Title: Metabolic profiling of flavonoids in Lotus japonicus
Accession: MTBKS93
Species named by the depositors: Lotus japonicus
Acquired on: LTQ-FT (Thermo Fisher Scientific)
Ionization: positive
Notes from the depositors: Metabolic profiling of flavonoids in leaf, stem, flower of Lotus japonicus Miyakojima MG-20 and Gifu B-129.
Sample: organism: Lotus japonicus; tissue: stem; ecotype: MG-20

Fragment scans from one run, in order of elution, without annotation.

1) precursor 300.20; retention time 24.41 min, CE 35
-----
283.14 : 1.00
284.25 : 0.06
-----

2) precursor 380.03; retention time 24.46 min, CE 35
-----
309.92 : 0.15
310.96 : 0.45
311.96 : 1.00
313.02 : 0.14
-----

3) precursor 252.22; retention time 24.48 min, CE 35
-----
174.93 : 0.06
207.04 : 1.00
208.14 : 0.10
211.01 : 0.09
231.07 : 0.02
235.13 : 0.02
-----

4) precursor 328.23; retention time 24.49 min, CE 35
-----
283.18 : 1.00
284.17 : 0.12
-----

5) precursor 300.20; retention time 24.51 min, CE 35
-----
283.14 : 1.00
284.17 : 0.06
-----

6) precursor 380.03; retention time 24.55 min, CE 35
-----
309.98 : 0.19
310.98 : 0.44
311.94 : 1.00
312.92 : 0.12
-----

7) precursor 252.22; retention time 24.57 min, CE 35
-----
175.14 : 0.04
195.17 : 0.02
207.07 : 1.00
208.07 : 0.09
210.97 : 0.09
-----

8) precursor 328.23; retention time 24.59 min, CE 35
-----
283.12 : 1.00
284.12 : 0.14
-----

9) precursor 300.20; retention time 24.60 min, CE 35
-----
283.09 : 1.00
284.19 : 0.07
-----

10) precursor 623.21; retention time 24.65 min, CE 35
-----
188.12 : 0.45
189.07 : 0.04
205.08 : 1.00
206.20 : 0.10
419.02 : 0.02
-----

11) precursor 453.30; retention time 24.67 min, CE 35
-----
146.10 : 0.07
188.13 : 0.40
205.05 : 1.00
206.07 : 0.03
249.05 : 0.05
-----

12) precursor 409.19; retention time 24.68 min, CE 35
-----
188.07 : 0.26
205.12 : 1.00
-----

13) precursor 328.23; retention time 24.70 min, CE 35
-----
283.13 : 1.00
284.11 : 0.13
-----

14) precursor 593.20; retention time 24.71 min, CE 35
-----
188.14 : 0.38
205.03 : 1.00
-----

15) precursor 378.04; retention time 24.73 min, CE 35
-----
307.94 : 0.05
309.24 : 0.23
310.00 : 1.00
311.06 : 0.14
-----

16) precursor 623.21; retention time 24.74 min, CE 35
-----
188.15 : 0.42
189.23 : 0.04
205.10 : 1.00
206.09 : 0.08
383.08 : 0.02
418.99 : 0.02
-----

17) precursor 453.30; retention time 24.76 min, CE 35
-----
146.06 : 0.07
188.06 : 0.44
205.13 : 1.00
206.22 : 0.03
249.11 : 0.04
-----

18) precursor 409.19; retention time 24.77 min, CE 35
-----
188.10 : 0.26
205.09 : 1.00
-----

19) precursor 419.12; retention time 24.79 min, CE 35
-----
163.01 : 0.13
171.08 : 0.04
195.08 : 0.61
213.07 : 0.23
237.05 : 0.30
261.09 : 0.07
279.10 : 0.20
364.90 : 0.20
382.94 : 1.00
400.95 : 0.03
-----

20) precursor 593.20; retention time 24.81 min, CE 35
-----
188.05 : 0.41
205.08 : 1.00
-----

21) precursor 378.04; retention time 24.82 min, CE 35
-----
308.16 : 0.06
309.16 : 0.21
309.93 : 1.00
310.91 : 0.13
-----

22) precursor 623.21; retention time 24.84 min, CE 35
-----
188.09 : 0.42
189.18 : 0.03
205.10 : 1.00
206.04 : 0.10
418.94 : 0.03
-----

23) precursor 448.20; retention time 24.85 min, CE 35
-----
259.20 : 1.00
260.18 : 0.14
277.22 : 0.10
278.40 : 0.02
284.20 : 0.52
285.08 : 0.10
301.17 : 0.73
302.17 : 0.20
319.16 : 0.34
320.26 : 0.05
385.08 : 0.02
388.17 : 0.09
402.23 : 0.08
406.22 : 0.58
407.21 : 0.08
413.17 : 0.03
430.22 : 0.49
431.24 : 0.20
-----

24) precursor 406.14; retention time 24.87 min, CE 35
-----
133.04 : 0.02
165.19 : 0.22
189.09 : 0.20
207.05 : 0.43
208.12 : 0.05
231.14 : 0.09
248.06 : 0.03
249.14 : 0.42
250.12 : 0.07
265.98 : 0.02
317.08 : 0.04
335.03 : 0.11
352.91 : 1.00
353.96 : 0.12
370.90 : 0.05
388.71 : 0.13
-----

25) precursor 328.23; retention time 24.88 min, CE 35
-----
283.15 : 1.00
284.15 : 0.12
-----

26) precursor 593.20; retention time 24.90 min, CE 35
-----
188.14 : 0.42
205.04 : 1.00
-----

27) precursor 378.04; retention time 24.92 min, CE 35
-----
308.10 : 0.06
309.16 : 0.21
309.93 : 1.00
310.92 : 0.13
-----

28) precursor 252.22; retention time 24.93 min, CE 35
-----
175.14 : 0.07
195.16 : 0.04
207.07 : 1.00
208.11 : 0.12
211.10 : 0.06
235.23 : 0.03
-----

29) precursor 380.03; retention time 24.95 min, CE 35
-----
309.95 : 0.18
311.01 : 0.42
311.96 : 1.00
312.95 : 0.14
-----

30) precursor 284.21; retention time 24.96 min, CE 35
-----
89.06 : 0.02
133.06 : 0.05
177.06 : 0.03
239.10 : 1.00
240.12 : 0.07
267.19 : 0.02
-----
